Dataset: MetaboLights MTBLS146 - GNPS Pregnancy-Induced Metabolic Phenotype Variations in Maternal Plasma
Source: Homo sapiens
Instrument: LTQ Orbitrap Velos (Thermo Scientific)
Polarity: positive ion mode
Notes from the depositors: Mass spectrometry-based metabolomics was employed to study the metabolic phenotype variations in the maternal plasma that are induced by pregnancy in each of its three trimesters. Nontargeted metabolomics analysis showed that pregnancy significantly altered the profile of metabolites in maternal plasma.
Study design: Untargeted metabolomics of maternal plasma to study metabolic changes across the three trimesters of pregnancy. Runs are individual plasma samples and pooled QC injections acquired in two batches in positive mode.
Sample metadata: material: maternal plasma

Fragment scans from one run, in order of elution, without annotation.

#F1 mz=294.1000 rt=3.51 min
132.0556 17.6; 133.0660 10.6; 160.0437 100.0; 161.0184 78.6; 247.1080 5.4; 248.0912 11.6

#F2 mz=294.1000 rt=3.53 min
132.1269 18.2; 133.1404 10.3; 160.1242 100.0; 161.0986 76.8; 247.1753 5.8; 248.1798 12.5

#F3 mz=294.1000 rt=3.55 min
132.0774 15.8; 133.0778 7.6; 160.0558 100.0; 161.0683 52.8; 247.1387 7.8; 248.1300 8.6

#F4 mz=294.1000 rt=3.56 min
132.0816 19.4; 133.0600 9.4; 160.0511 100.0; 161.0268 74.4; 247.0803 6.6; 248.0838 10.7

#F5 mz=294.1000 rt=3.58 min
132.1135 18.7; 133.1068 8.9; 160.0704 100.0; 161.0900 61.3; 247.1068 6.2; 248.1532 9.1

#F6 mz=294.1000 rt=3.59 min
132.0739 19.2; 133.0664 10.2; 160.0707 100.0; 161.0553 80.2; 247.1347 5.4; 248.1168 11.5

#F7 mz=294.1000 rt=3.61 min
132.0673 17.1; 133.0729 8.4; 160.0262 100.0; 161.0540 63.9; 247.1002 7.5; 248.1574 9.9

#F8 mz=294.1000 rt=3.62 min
132.0717 17.5; 133.0805 11.5; 160.0742 100.0; 161.0738 79.3; 247.1179 5.3; 248.1160 12.8

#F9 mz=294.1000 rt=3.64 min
132.0793 17.6; 133.0998 7.6; 160.1165 100.0; 161.0604 61.0; 247.1240 6.8; 248.1714 8.8

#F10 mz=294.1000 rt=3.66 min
132.0872 16.3; 133.0793 6.5; 160.0934 100.0; 161.0468 54.5; 247.1345 7.0; 248.1518 8.4

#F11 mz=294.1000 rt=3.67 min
132.0796 18.8; 133.0935 10.5; 160.0846 100.0; 161.0518 78.6; 247.1500 5.6; 248.1272 12.5

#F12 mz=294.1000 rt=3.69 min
132.0826 17.9; 133.0659 10.0; 160.0695 100.0; 161.0306 81.4; 247.1112 6.1; 248.1145 12.3
